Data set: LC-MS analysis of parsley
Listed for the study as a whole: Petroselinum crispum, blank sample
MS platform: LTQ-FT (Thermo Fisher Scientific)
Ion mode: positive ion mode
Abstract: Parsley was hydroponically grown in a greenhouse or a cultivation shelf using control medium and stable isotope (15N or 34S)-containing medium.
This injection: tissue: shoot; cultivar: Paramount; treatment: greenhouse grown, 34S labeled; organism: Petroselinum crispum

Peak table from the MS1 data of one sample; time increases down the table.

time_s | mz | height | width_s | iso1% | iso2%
2285 | 673.271 | 5.8e4 | 15 | 33 | -
2285 | 805.314 | 4.6e4 | 15 | 31 | -
2285 | 403.160 | 4.3e4 | 15 | 25 | -
2285 | 843.270 | 2.9e4 | 12 | 49 | -
2285 | 937.357 | 2.6e4 | 14 | 31 | -
2285 | 559.187 | 2.5e4 | 14 | - | -
2285 | 1224.495 | 2.2e4 | 15 | 55 | -
2287 | 265.092 | 1.2e5 | 14 | 10 | -
2287 | 535.203 | 1.1e5 | 14 | 23 | -
2287 | 858.225 | 1.1e5 | 8 | 43 | -
2287 | 667.245 | 8.3e4 | 14 | 30 | -
2287 | 441.116 | 7.0e4 | 12 | 14 | -
2287 | 552.229 | 6.7e4 | 12 | 24 | -
2287 | 448.218 | 6.6e4 | 17 | 24 | -
2287 | 456.072 | 6.2e4 | 8 | - | -
2287 | 462.197 | 6.2e4 | 19 | 23 | -
2287 | 427.145 | 4.2e4 | 14 | - | -
2287 | 799.288 | 3.3e4 | 12 | 44 | -
2287 | 831.770 | 3.2e4 | 8 | 132 | -
2287 | 1260.380 | 3.1e4 | 6 | - | -
2287 | 776.299 | 3.0e4 | 15 | 37 | -
2287 | 631.196 | 2.8e4 | 15 | 52 | -
2287 | 632.198 | 2.4e4 | 10 | - | -
2287 | 1033.350 | 2.4e4 | 8 | 90 | -
2287 | 684.272 | 2.3e4 | 12 | - | -
2287 | 1234.425 | 2.2e4 | 8 | - | -
2287 | 393.210 | 2.2e4 | 8 | - | -
2287 | 736.700 | 2.1e4 | 14 | - | -
2289 | 295.102 | 6.5e4 | 19 | 11 | -
2289 | 822.307 | 6.4e4 | 15 | 34 | -
2289 | 581.609 | 3.3e4 | 26 | - | -
2289 | 954.383 | 2.4e4 | 10 | 52 | -
2289 | 827.296 | 2.2e4 | 15 | - | -
2289 | 581.591 | 2.1e4 | 20 | - | -
2291 | 526.215 | 3.2e4 | 10 | - | -
2293 | 483.280 | 9.0e4 | 12 | 22 | -
2293 | 650.026 | 3.0e4 | 18 | - | -
2293 | 615.250 | 2.9e4 | 16 | 30 | -
2293 | 374.145 | 2.6e4 | 16 | - | -
2293 | 613.915 | 2.6e4 | 16 | - | -
2293 | 425.176 | 2.1e4 | 14 | - | -
2295 | 884.413 | 3.8e4 | 16 | 47 | -
2295 | 718.255 | 3.7e4 | 12 | 35 | -
2295 | 434.202 | 3.4e4 | 16 | - | -
2295 | 476.271 | 2.9e4 | 12 | - | -
2295 | 1116.343 | 2.6e4 | 12 | 66 | -
2295 | 532.223 | 2.5e4 | 16 | - | -
2295 | 885.414 | 2.2e4 | 22 | - | -
2295 | 716.259 | 2.2e4 | 10 | - | -
2295 | 736.690 | 2.1e4 | 23 | - | -
2297 | 831.201 | 3.3e4 | 12 | 41 | -
2299 | 465.233 | 5.7e4 | 29 | 22 | -
2299 | 1393.319 | 3.6e4 | 12 | 67 | -
2299 | 820.342 | 3.2e4 | 12 | - | -
2299 | 1054.268 | 3.1e4 | 10 | 57 | -
2299 | 462.255 | 2.6e4 | 16 | - | -
2299 | 1052.274 | 2.4e4 | 10 | - | -
2301 | 556.239 | 1.2e5 | 16 | 27 | -
2301 | 876.350 | 3.5e4 | 10 | 46 | -
2301 | 518.245 | 3.4e4 | 17 | - | -
2301 | 316.102 | 3.4e4 | 16 | - | -
2301 | 354.176 | 3.2e4 | 21 | - | -
2301 | 874.355 | 2.3e4 | 10 | - | -
2301 | 314.106 | 2.3e4 | 10 | - | -
2303 | 798.339 | 3.5e4 | 12 | 44 | -
2303 | 315.180 | 3.0e4 | 17 | - | -
2303 | 333.191 | 2.9e4 | 25 | - | -
2303 | 526.227 | 2.8e4 | 10 | - | -
2303 | 796.343 | 2.2e4 | 8 | - | -
2305 | 447.223 | 7.3e4 | 15 | 20 | -
2305 | 526.236 | 3.6e4 | 19 | - | -
2305 | 578.248 | 3.4e4 | 15 | 20 | -
2305 | 650.051 | 3.1e4 | 48 | - | -
2305 | 976.498 | 2.8e4 | 11 | 32 | -
2305 | 690.677 | 2.4e4 | 48 | - | -
2305 | 1381.312 | 2.2e4 | 46 | - | -
2307 | 309.191 | 1.2e5 | 13 | 14 | -
2307 | 627.193 | 5.8e4 | 13 | 30 | -
2307 | 425.093 | 3.4e4 | 20 | 31 | -
2307 | 573.276 | 3.3e4 | 11 | 17 | -
2307 | 183.086 | 2.2e4 | 46 | - | -
2309 | 478.192 | 1.0e5 | 17 | 24 | -
2309 | 528.193 | 6.0e4 | 17 | 17 | -
2309 | 644.219 | 3.5e4 | 13 | 26 | -
2309 | 881.459 | 2.8e4 | 11 | - | -
2309 | 339.092 | 2.7e4 | 11 | - | -
2309 | 526.213 | 2.7e4 | 13 | - | -
2309 | 784.360 | 2.1e4 | 12 | 26 | -
2311 | 454.228 | 4.6e4 | 16 | 18 | -
2311 | 672.287 | 3.4e4 | 12 | 36 | -
2313 | 371.206 | 9.7e4 | 12 | 18 | -
2313 | 611.161 | 6.0e4 | 12 | 31 | -
2313 | 510.218 | 3.5e4 | 14 | 19 | -
2315 | 526.249 | 4.7e4 | 16 | 29 | -
2317 | 670.235 | 3.8e4 | 12 | 35 | -
2319 | 456.208 | 3.8e4 | 14 | - | -
2321 | 295.157 | 8.8e4 | 16 | - | -
2321 | 561.218 | 3.4e4 | 27 | 32 | -
2321 | 407.189 | 2.9e4 | 16 | - | -
2323 | 423.163 | 8.6e4 | 16 | 17 | 6
